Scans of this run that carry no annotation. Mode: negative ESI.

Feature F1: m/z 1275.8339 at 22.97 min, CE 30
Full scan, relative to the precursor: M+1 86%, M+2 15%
m/z 290.088 ... 100 / 113.025 ... 9 / 101.025 ... 5 / 126.057 ... 5 / 170.047 ... 4 / 142.052 ... 3 / 291.092 ... 3 / 168.068 ... 3 / 115.005 ... 3 / 676.998 ... 3 / 921.087 ... 3 / 445.682 ... 3 / 575.023 ... 3 / 143.036 ... 2 / 719.872 ... 2 / 154.052 ... 2 / 133.982 ... 2 / 655.818 ... 2 / 276.997 ... 2 / 140.036 ... 2 / 534.435 ... 2 / 639.491 ... 2.

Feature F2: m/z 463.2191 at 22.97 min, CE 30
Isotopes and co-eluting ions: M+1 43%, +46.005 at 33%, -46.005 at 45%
m/z 87.009 ... 100 / 57.034 ... 75 / 393.408 ... 52 / 123.971 ... 49 / 441.797 ... 48 / 460.057 ... 48 / 97.067 ... 48 / 318.834 ... 46 / 350.915 ... 45 / 345.756 ... 45.

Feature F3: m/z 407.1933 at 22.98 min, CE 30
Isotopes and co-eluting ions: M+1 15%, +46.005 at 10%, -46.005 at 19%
m/z 95.051 ... 100 / 87.009 ... 87 / 99.046 ... 87 / 113.062 ... 81 / 145.051 ... 80 / 310.133 ... 76 / 163.056 ... 70 / 218.847 ... 63 / 117.022 ... 63 / 279.160 ... 63 / 61.995 ... 63 / 112.895 ... 63.

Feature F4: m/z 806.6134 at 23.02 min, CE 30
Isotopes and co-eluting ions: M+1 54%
m/z 303.233 ... 100 / 357.280 ... 39 / 70.104 ... 36 / 168.044 ... 34 / 746.629 ... 18 / 255.233 ... 14 / 281.248 ... 13 / 661.805 ... 10 / 111.947 ... 10 / 572.434 ... 9 / 399.217 ... 9 / 110.847 ... 8 / 329.133 ... 8 / 113.075 ... 7.

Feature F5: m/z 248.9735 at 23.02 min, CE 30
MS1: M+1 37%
m/z 248.973 ... 100 / 112.987 ... 10 / 103.921 ... 1 / 228.990 ... 1.

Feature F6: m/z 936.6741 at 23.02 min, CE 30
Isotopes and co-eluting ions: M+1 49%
m/z 303.233 ... 100 / 365.343 ... 58 / 259.243 ... 12 / 168.044 ... 8 / 304.238 ... 4 / 590.419 ... 3 / 112.987 ... 3 / 704.232 ... 2 / 645.396 ... 2 / 538.900 ... 2 / 133.900 ... 2 / 746.750 ... 2 / 154.139 ... 2 / 260.931 ... 2 / 281.239 ... 2 / 68.949 ... 2.

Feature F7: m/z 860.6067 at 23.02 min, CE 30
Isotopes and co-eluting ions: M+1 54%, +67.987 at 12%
m/z 112.987 ... 100 / 255.233 ... 4 / 685.010 ... 3 / 508.809 ... 3 / 829.247 ... 2 / 61.988 ... 2 / 337.312 ... 2 / 232.239 ... 2 / 689.177 ... 2 / 525.410 ... 2 / 309.282 ... 2 / 471.479 ... 2 / 122.092 ... 2.

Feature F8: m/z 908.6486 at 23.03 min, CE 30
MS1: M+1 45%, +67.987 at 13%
m/z 112.987 ... 100 / 68.996 ... 4 / 491.677 ... 4 / 498.938 ... 4 / 779.454 ... 4 / 154.885 ... 4 / 174.154 ... 4 / 672.986 ... 4 / 346.387 ... 4 / 658.407 ... 4 / 391.471 ... 3 / 349.124 ... 3 / 254.045 ... 3 / 625.398 ... 3 / 222.238 ... 3 / 301.335 ... 3.

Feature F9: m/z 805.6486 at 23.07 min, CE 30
m/z 168.044 ... 100 / 255.233 ... 55 / 281.249 ... 42 / 282.252 ... 41 / 745.625 ... 39 / 61.048 ... 32 / 60.018 ... 28 / 221.800 ... 27 / 311.956 ... 27 / 296.199 ... 27 / 252.858 ... 27 / 469.046 ... 26 / 408.196 ... 24.

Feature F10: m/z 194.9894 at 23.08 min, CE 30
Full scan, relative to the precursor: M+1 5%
m/z 130.994 ... 100 / 194.990 ... 3 / 154.994 ... 3 / 92.930 ... 2 / 151.077 ... 2 / 175.001 ... 1.

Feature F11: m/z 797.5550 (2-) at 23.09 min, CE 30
m/z 281.249 ... 100 / 282.252 ... 84 / 729.568 ... 21 / 310.283 ... 18 / 333.280 ... 15 / 309.280 ... 12 / 334.283 ... 12 / 464.315 ... 6 / 465.317 ... 6 / 305.249 ... 5 / 283.265 ... 4 / 140.013 ... 3 / 327.439 ... 3 / 1032.663 ... 3 / 447.308 ... 3 / 837.482 ... 3 / 1032.785 ... 3 / 229.617 ... 3 / 467.489 ... 3 / 284.267 ... 3 / 238.027 ... 3 / 182.310 ... 3.

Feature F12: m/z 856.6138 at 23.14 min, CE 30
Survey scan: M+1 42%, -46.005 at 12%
m/z 351.327 ... 100 / 152.997 ... 84 / 78.959 ... 47 / 281.249 ... 43 / 365.343 ... 21 / 797.656 ... 15 / 487.319 ... 12 / 505.329 ... 7 / 267.233 ... 6 / 379.358 ... 5 / 352.330 ... 4 / 434.192 ... 4 / 96.971 ... 4 / 770.008 ... 4 / 224.079 ... 4 / 202.847 ... 4 / 466.706 ... 3 / 521.127 ... 3 / 324.854 ... 3 / 390.847 ... 3 / 108.892 ... 3 / 312.181 ... 3.

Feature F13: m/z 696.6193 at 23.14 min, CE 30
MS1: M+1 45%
m/z 69.040 ... 100 / 69.038 ... 87 / 406.370 ... 80 / 364.359 ... 68 / 150.082 ... 22 / 71.014 ... 18 / 241.125 ... 18 / 511.200 ... 17 / 128.124 ... 14.

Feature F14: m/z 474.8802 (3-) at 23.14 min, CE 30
m/z 1151.757 ... 100 / 1228.220 ... 81 / 672.679 ... 79 / 758.928 ... 79 / 369.628 ... 75 / 458.466 ... 75 / 357.151 ... 72 / 371.722 ... 71 / 872.916 ... 71 / 395.058 ... 70 / 317.655 ... 67 / 260.811 ... 67.

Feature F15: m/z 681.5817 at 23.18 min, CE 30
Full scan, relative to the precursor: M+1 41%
m/z 61.988 ... 100 / 68.952 ... 1 / 76.976 ... 1 / 641.958 ... 1 / 538.637 ... 1 / 121.908 ... 1 / 528.574 ... 1 / 96.990 ... 1 / 509.052 ... 1.

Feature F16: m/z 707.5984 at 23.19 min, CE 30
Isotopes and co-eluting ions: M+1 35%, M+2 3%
m/z 61.988 ... 100.

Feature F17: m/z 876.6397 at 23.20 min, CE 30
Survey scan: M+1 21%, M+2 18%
m/z 241.012 ... 100 / 876.642 ... 67 / 259.022 ... 11 / 78.959 ... 9 / 231.087 ... 9 / 869.369 ... 5 / 138.172 ... 4 / 92.058 ... 4.

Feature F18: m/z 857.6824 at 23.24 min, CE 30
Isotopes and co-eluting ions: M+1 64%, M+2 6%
m/z 168.044 ... 100 / 797.659 ... 94 / 78.959 ... 53 / 152.997 ... 29 / 351.328 ... 24 / 352.331 ... 16 / 281.249 ... 8 / 798.663 ... 6 / 282.252 ... 5 / 366.348 ... 4 / 487.318 ... 4 / 795.377 ... 4 / 723.557 ... 4 / 795.308 ... 4 / 669.755 ... 4 / 99.971 ... 3 / 765.357 ... 3 / 604.108 ... 3 / 104.123 ... 3 / 181.957 ... 3 / 277.902 ... 3 / 819.933 ... 3.

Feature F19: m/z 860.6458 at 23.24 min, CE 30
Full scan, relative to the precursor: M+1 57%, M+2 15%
m/z 255.233 ... 100 / 337.312 ... 43 / 112.987 ... 26 / 227.202 ... 17 / 365.343 ... 5 / 168.044 ... 5 / 256.237 ... 3 / 215.093 ... 2 / 338.314 ... 1 / 562.389 ... 1 / 786.099 ... 1 / 846.049 ... 1.

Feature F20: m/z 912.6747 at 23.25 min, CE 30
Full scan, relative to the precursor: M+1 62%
m/z 281.249 ... 100 / 363.327 ... 60 / 253.218 ... 17 / 112.987 ... 16 / 391.358 ... 6 / 168.044 ... 5 / 255.233 ... 4 / 118.987 ... 3 / 192.921 ... 3 / 244.244 ... 3 / 236.801 ... 3 / 72.034 ... 3 / 261.965 ... 3 / 228.006 ... 3 / 98.935 ... 3.

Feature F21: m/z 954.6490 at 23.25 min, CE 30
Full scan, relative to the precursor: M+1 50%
m/z 112.987 ... 100 / 809.444 ... 5 / 827.809 ... 5 / 437.659 ... 4 / 171.934 ... 4 / 742.267 ... 4 / 650.231 ... 4 / 135.880 ... 4 / 188.146 ... 4.

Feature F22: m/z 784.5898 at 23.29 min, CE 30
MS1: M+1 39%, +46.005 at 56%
m/z 321.280 ... 100 / 283.264 ... 44 / 336.299 ... 22 / 279.234 ... 9 / 307.266 ... 7 / 281.249 ... 7 / 296.874 ... 6 / 295.264 ... 6 / 301.991 ... 6 / 782.892 ... 6 / 468.859 ... 6 / 649.933 ... 5 / 144.886 ... 5.

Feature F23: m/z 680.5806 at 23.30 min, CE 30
m/z 61.988 ... 100 / 552.536 ... 51 / 473.110 ... 44 / 512.975 ... 43 / 573.451 ... 42 / 329.746 ... 39 / 150.895 ... 37 / 340.764 ... 37.

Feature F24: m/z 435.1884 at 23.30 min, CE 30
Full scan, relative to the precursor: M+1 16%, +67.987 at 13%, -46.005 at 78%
m/z 87.009 ... 100 / 57.034 ... 54 / 324.250 ... 48 / 71.014 ... 45 / 65.955 ... 44 / 50.968 ... 43 / 318.152 ... 40 / 64.003 ... 39 / 232.215 ... 39 / 60.947 ... 39 / 306.960 ... 38 / 103.052 ... 37 / 119.844 ... 37.

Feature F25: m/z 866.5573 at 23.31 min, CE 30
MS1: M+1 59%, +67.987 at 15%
m/z 309.280 ... 100 / 281.249 ... 69 / 730.579 ... 15 / 818.512 ... 5 / 89.025 ... 4 / 448.882 ... 4 / 767.962 ... 4 / 214.239 ... 4 / 138.126 ... 3 / 408.106 ... 3 / 70.919 ... 3.

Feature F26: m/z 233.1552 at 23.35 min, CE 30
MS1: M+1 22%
m/z 233.155 ... 100 / 83.051 ... 2.

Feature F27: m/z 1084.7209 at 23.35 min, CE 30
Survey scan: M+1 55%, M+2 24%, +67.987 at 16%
m/z 112.987 ... 100 / 89.025 ... 12 / 101.025 ... 10 / 646.615 ... 8 / 243.049 ... 5 / 161.047 ... 3 / 113.025 ... 3 / 143.036 ... 2 / 999.119 ... 2 / 854.197 ... 2 / 559.721 ... 2 / 242.189 ... 2 / 889.494 ... 2 / 845.730 ... 2 / 602.441 ... 1 / 414.426 ... 1 / 469.178 ... 1 / 348.009 ... 1 / 93.106 ... 1.

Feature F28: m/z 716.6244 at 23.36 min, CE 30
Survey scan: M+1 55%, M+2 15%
m/z 416.296 ... 100 / 416.391 ... 93 / 661.065 ... 93 / 573.257 ... 81 / 93.923 ... 72.

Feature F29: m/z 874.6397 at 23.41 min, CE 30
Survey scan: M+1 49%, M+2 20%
m/z 329.249 ... 100 / 365.343 ... 68 / 140.013 ... 12 / 285.259 ... 5 / 330.253 ... 4 / 562.389 ... 4 / 303.234 ... 3 / 475.550 ... 3 / 196.039 ... 3 / 61.988 ... 3 / 506.572 ... 3 / 526.678 ... 2 / 147.071 ... 2 / 527.109 ... 2 / 127.959 ... 2 / 183.918 ... 2 / 128.114 ... 2 / 186.207 ... 2 / 196.908 ... 2.

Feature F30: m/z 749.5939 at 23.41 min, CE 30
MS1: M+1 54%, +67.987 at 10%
m/z 749.591 ... 100 / 553.667 ... 12 / 705.607 ... 12 / 490.915 ... 12 / 660.251 ... 11 / 227.996 ... 11 / 81.905 ... 11 / 299.827 ... 11 / 172.798 ... 11 / 209.108 ... 11 / 345.668 ... 10 / 63.952 ... 9.

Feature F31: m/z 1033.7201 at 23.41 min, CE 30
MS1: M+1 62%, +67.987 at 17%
m/z 537.364 ... 100 / 83.025 ... 92 / 805.786 ... 90 / 721.893 ... 90 / 350.915 ... 88 / 201.163 ... 86 / 200.107 ... 80 / 227.826 ... 74.

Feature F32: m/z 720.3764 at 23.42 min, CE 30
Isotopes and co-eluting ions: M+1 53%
m/z 395.390 ... 100 / 571.057 ... 5 / 75.009 ... 4 / 517.172 ... 4 / 190.101 ... 4 / 394.892 ... 4 / 375.223 ... 4 / 456.929 ... 4 / 354.360 ... 4 / 110.054 ... 4 / 190.910 ... 4 / 96.923 ... 4.

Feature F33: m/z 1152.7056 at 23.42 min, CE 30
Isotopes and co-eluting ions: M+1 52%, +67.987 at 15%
m/z 112.987 ... 100 / 101.025 ... 10 / 179.057 ... 9 / 620.602 ... 5 / 221.067 ... 4 / 161.046 ... 4 / 113.025 ... 4 / 89.025 ... 4 / 646.615 ... 3 / 849.173 ... 3 / 119.036 ... 2 / 188.175 ... 2 / 806.275 ... 2 / 712.382 ... 2 / 457.035 ... 2 / 249.962 ... 2 / 170.149 ... 2 / 709.873 ... 2 / 138.074 ... 2 / 190.190 ... 2.

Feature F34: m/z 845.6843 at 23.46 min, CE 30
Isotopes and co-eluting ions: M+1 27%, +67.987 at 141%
m/z 168.044 ... 100 / 785.658 ... 90 / 78.959 ... 17 / 728.815 ... 12 / 488.668 ... 10 / 377.824 ... 10 / 358.678 ... 10 / 157.081 ... 9 / 279.233 ... 9 / 524.263 ... 9 / 153.841 ... 9 / 146.079 ... 9 / 201.234 ... 9 / 222.203 ... 9 / 206.816 ... 8.

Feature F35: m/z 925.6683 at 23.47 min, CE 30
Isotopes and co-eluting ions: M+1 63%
m/z 112.987 ... 100 / 797.660 ... 10 / 168.044 ... 2 / 483.009 ... 1 / 136.021 ... 1 / 267.236 ... 1 / 248.287 ... 1 / 353.846 ... 1.

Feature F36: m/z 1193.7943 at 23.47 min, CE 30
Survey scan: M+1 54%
m/z 101.025 ... 100 / 620.602 ... 42 / 89.025 ... 39 / 262.094 ... 39 / 113.025 ... 35 / 143.036 ... 34 / 161.046 ... 32 / 119.036 ... 29 / 202.073 ... 27 / 944.709 ... 24 / 100.041 ... 22 / 782.658 ... 14 / 179.057 ... 9 / 502.891 ... 8 / 112.041 ... 7 / 285.353 ... 7 / 725.975 ... 7 / 131.036 ... 7 / 764.651 ... 7 / 726.663 ... 7 / 599.892 ... 6 / 604.885 ... 6.

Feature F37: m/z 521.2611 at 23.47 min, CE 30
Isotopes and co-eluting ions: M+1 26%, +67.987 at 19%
m/z 68.931 ... 100 / 99.046 ... 15 / 87.009 ... 14 / 517.304 ... 13 / 499.071 ... 11 / 54.951 ... 10 / 73.919 ... 9.

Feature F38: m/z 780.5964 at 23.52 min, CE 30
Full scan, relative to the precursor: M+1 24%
m/z 333.281 ... 100 / 361.312 ... 26 / 228.092 ... 10 / 316.718 ... 7 / 512.583 ... 6 / 441.178 ... 6 / 272.933 ... 6 / 140.096 ... 6 / 516.883 ... 6 / 275.873 ... 6 / 527.466 ... 6 / 486.026 ... 6 / 531.924 ... 6 / 62.006 ... 6 / 133.916 ... 5 / 77.981 ... 5 / 189.128 ... 5.

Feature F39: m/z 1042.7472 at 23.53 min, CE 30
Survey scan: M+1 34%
m/z 101.025 ... 100 / 89.025 ... 85 / 113.026 ... 71 / 672.633 ... 42 / 143.036 ... 29 / 179.057 ... 28 / 119.036 ... 28 / 161.047 ... 12 / 221.067 ... 11 / 956.296 ... 8 / 915.426 ... 7 / 780.087 ... 7 / 704.911 ... 7 / 500.547 ... 7 / 93.092 ... 7 / 210.972 ... 7 / 409.155 ... 7 / 850.884 ... 7 / 280.048 ... 7 / 167.164 ... 6 / 96.932 ... 6 / 498.446 ... 6.

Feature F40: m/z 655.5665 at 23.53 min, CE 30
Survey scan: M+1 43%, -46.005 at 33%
m/z 61.988 ... 100 / 399.847 ... 8 / 198.970 ... 7 / 103.144 ... 7 / 265.215 ... 7 / 387.319 ... 7 / 510.581 ... 7 / 491.324 ... 6 / 60.937 ... 6 / 197.254 ... 6.

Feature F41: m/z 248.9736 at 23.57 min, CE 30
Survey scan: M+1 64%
m/z 248.974 ... 100 / 70.100 ... 2 / 228.990 ... 2 / 112.987 ... 1 / 123.947 ... 1.

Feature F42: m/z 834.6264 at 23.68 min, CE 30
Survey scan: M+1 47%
m/z 255.233 ... 100 / 311.296 ... 33 / 256.237 ... 5 / 168.044 ... 3 / 665.576 ... 2 / 536.373 ... 2 / 359.296 ... 2 / 324.300 ... 2 / 409.496 ... 1 / 350.261 ... 1 / 71.034 ... 1 / 464.656 ... 1 / 296.996 ... 1 / 102.938 ... 1 / 66.050 ... 1 / 86.911 ... 1.

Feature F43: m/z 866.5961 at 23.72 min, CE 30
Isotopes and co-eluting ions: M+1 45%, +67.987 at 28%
m/z 281.249 ... 100 / 337.312 ... 42 / 253.218 ... 17 / 69.036 ... 16 / 69.038 ... 14 / 140.013 ... 4 / 129.167 ... 3 / 394.487 ... 3 / 366.956 ... 3 / 128.134 ... 3 / 196.039 ... 3 / 410.244 ... 3 / 104.859 ... 3 / 69.031 ... 3 / 185.037 ... 2.

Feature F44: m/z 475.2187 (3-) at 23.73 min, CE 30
m/z 1249.760 ... 100 / 990.222 ... 100 / 715.696 ... 97 / 419.772 ... 96 / 103.631 ... 95 / 134.364 ... 95 / 227.708 ... 94 / 335.300 ... 92 / 260.288 ... 89 / 246.719 ... 88 / 189.437 ... 84 / 177.682 ... 84 / 466.910 ... 82 / 102.889 ... 81.

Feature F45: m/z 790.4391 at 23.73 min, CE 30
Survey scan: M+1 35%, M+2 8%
m/z 255.234 ... 100 / 153.927 ... 77 / 304.123 ... 73 / 507.842 ... 73 / 603.490 ... 71 / 281.248 ... 71 / 334.679 ... 69 / 747.932 ... 69 / 658.513 ... 68 / 369.757 ... 65 / 206.005 ... 60 / 121.125 ... 58 / 96.003 ... 58.

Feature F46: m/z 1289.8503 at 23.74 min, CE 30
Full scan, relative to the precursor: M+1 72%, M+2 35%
m/z 290.088 ... 100 / 101.025 ... 9 / 142.052 ... 8 / 113.025 ... 8 / 126.057 ... 8 / 170.047 ... 6 / 140.036 ... 6 / 138.057 ... 6 / 674.650 ... 4 / 168.067 ... 4 / 291.092 ... 4 / 143.036 ... 2 / 150.057 ... 2 / 109.030 ... 2 / 154.052 ... 2 / 119.036 ... 2 / 89.025 ... 2 / 194.046 ... 2 / 125.025 ... 2 / 115.005 ... 2 / 98.062 ... 2 / 212.056 ... 1.

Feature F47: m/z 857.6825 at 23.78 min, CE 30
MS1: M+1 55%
m/z 168.044 ... 100 / 797.659 ... 89 / 78.959 ... 29 / 798.662 ... 10 / 71.014 ... 3 / 101.025 ... 3 / 89.025 ... 3 / 122.986 ... 3 / 113.026 ... 2.

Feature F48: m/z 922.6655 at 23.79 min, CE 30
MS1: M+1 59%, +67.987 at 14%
m/z 112.987 ... 100 / 68.996 ... 9.

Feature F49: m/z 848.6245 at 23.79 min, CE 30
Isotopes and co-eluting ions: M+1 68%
m/z 329.249 ... 100 / 339.327 ... 68 / 303.233 ... 18 / 365.343 ... 7 / 333.280 ... 6 / 710.822 ... 5 / 196.038 ... 5 / 285.260 ... 5 / 610.204 ... 5 / 307.796 ... 5 / 493.126 ... 4 / 606.335 ... 4 / 318.956 ... 4 / 600.135 ... 4 / 216.791 ... 4 / 165.001 ... 4 / 188.952 ... 4.

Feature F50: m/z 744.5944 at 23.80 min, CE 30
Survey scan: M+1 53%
m/z 281.249 ... 100 / 309.280 ... 48 / 283.265 ... 5 / 353.232 ... 4 / 582.335 ... 4 / 281.272 ... 4 / 294.898 ... 4 / 699.477 ... 4 / 324.300 ... 4 / 665.588 ... 4 / 468.913 ... 4 / 621.925 ... 3 / 243.941 ... 3 / 387.109 ... 3 / 152.113 ... 3 / 75.958 ... 3.

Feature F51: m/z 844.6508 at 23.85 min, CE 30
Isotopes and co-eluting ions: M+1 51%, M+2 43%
m/z 774.725 ... 100 / 786.112 ... 97 / 227.782 ... 95 / 393.939 ... 78 / 808.047 ... 75 / 60.987 ... 74 / 790.146 ... 73.

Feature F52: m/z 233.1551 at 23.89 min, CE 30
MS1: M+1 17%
m/z 233.155 ... 100 / 83.051 ... 2.

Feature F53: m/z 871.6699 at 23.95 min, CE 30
m/z 61.988 ... 100 / 152.997 ... 31 / 366.346 ... 30 / 365.343 ... 29 / 78.959 ... 20 / 281.249 ... 17 / 282.252 ... 9 / 502.339 ... 5 / 501.336 ... 4 / 520.350 ... 4 / 96.971 ... 3 / 168.044 ... 2 / 811.677 ... 2 / 154.000 ... 2 / 367.350 ... 1 / 519.348 ... 1.

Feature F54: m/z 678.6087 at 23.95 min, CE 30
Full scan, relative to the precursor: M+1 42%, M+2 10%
m/z 632.602 ... 100 / 390.374 ... 90 / 376.360 ... 33 / 471.374 ... 26 / 669.537 ... 26 / 542.257 ... 25 / 197.892 ... 25 / 247.966 ... 24 / 82.069 ... 23 / 309.868 ... 22 / 77.034 ... 22 / 157.826 ... 21 / 158.056 ... 21 / 94.859 ... 21 / 63.081 ... 20.

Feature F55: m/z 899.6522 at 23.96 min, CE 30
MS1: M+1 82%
m/z 112.987 ... 100 / 771.642 ... 9 / 89.025 ... 7 / 227.783 ... 2 / 255.235 ... 1 / 528.269 ... 1 / 831.794 ... 1 / 672.640 ... 1 / 128.968 ... 1 / 208.058 ... 1 / 478.779 ... 1 / 185.076 ... 1 / 67.047 ... 1 / 145.097 ... 1 / 402.360 ... 1.

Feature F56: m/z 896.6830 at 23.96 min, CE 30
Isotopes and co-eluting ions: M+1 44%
m/z 331.265 ... 100 / 87.009 ... 51 / 391.359 ... 22 / 152.997 ... 8 / 522.393 ... 7 / 281.249 ... 6 / 78.959 ... 5 / 476.220 ... 4 / 379.964 ... 4 / 535.622 ... 4 / 446.113 ... 4 / 882.769 ... 4 / 76.886 ... 3 / 804.658 ... 3 / 386.160 ... 3 / 330.198 ... 3 / 218.139 ... 3 / 138.957 ... 3.

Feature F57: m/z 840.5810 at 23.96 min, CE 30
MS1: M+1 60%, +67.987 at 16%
m/z 281.249 ... 100 / 311.296 ... 38 / 309.280 ... 28 / 253.218 ... 22 / 283.265 ... 5 / 473.205 ... 4 / 339.328 ... 3 / 68.996 ... 3 / 87.968 ... 3 / 574.389 ... 3 / 747.998 ... 3 / 821.571 ... 3 / 313.377 ... 3 / 196.039 ... 3 / 234.886 ... 3 / 278.280 ... 3 / 142.086 ... 3 / 208.833 ... 3.

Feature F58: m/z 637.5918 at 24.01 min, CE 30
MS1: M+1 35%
m/z 591.586 ... 100 / 430.152 ... 59 / 524.786 ... 49 / 223.846 ... 47 / 380.202 ... 47 / 252.744 ... 47 / 78.029 ... 46 / 249.054 ... 45 / 124.998 ... 44 / 100.856 ... 44 / 291.000 ... 42 / 194.060 ... 41 / 195.871 ... 40 / 187.930 ... 40 / 315.100 ... 39 / 106.970 ... 39.

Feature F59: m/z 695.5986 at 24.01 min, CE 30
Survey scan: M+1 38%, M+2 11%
m/z 61.988 ... 100 / 289.835 ... 2 / 665.557 ... 2 / 134.912 ... 2 / 322.307 ... 2 / 228.145 ... 2 / 548.907 ... 2 / 276.283 ... 2 / 463.406 ... 2 / 197.948 ... 2 / 228.132 ... 2 / 342.408 ... 2 / 355.840 ... 1 / 266.244 ... 1 / 625.421 ... 1 / 331.987 ... 1 / 51.932 ... 1 / 190.187 ... 1 / 106.997 ... 1 / 108.108 ... 1 / 272.773 ... 1.

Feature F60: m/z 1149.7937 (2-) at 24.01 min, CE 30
m/z 771.644 ... 100 / 772.647 ... 39 / 290.088 ... 29 / 1466.913 ... 19 / 1467.916 ... 12 / 168.044 ... 10 / 773.648 ... 7 / 1175.816 ... 6 / 1468.924 ... 4 / 291.092 ... 4 / 1176.823 ... 3 / 972.745 ... 2 / 973.739 ... 1 / 1772.674 ... 1.

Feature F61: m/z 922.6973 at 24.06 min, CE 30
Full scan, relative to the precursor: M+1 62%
m/z 303.233 ... 100 / 576.441 ... 18 / 112.987 ... 17 / 558.429 ... 7 / 259.243 ... 7 / 304.237 ... 6 / 78.959 ... 2 / 227.861 ... 2 / 824.725 ... 2 / 387.959 ... 2 / 395.151 ... 2 / 547.357 ... 2 / 92.094 ... 2 / 531.292 ... 2 / 143.133 ... 2 / 81.960 ... 2 / 208.935 ... 2 / 435.727 ... 2 / 82.884 ... 2.

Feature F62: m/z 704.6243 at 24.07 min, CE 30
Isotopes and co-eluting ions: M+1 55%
m/z 112.987 ... 100 / 404.390 ... 30 / 658.618 ... 26 / 635.965 ... 24 / 531.783 ... 23 / 68.996 ... 23 / 574.125 ... 22 / 261.223 ... 20 / 83.024 ... 20 / 221.886 ... 20.

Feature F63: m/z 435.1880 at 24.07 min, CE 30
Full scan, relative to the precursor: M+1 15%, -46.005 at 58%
m/z 87.009 ... 100 / 61.988 ... 90 / 59.014 ... 85 / 290.985 ... 79 / 286.191 ... 73 / 62.918 ... 69.

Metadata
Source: Homo sapiens
Mass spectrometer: Thermo Q Exactive Orbitrap
Material: pancreatic cancer cells
Strain: MiaPaCa-2
Extract: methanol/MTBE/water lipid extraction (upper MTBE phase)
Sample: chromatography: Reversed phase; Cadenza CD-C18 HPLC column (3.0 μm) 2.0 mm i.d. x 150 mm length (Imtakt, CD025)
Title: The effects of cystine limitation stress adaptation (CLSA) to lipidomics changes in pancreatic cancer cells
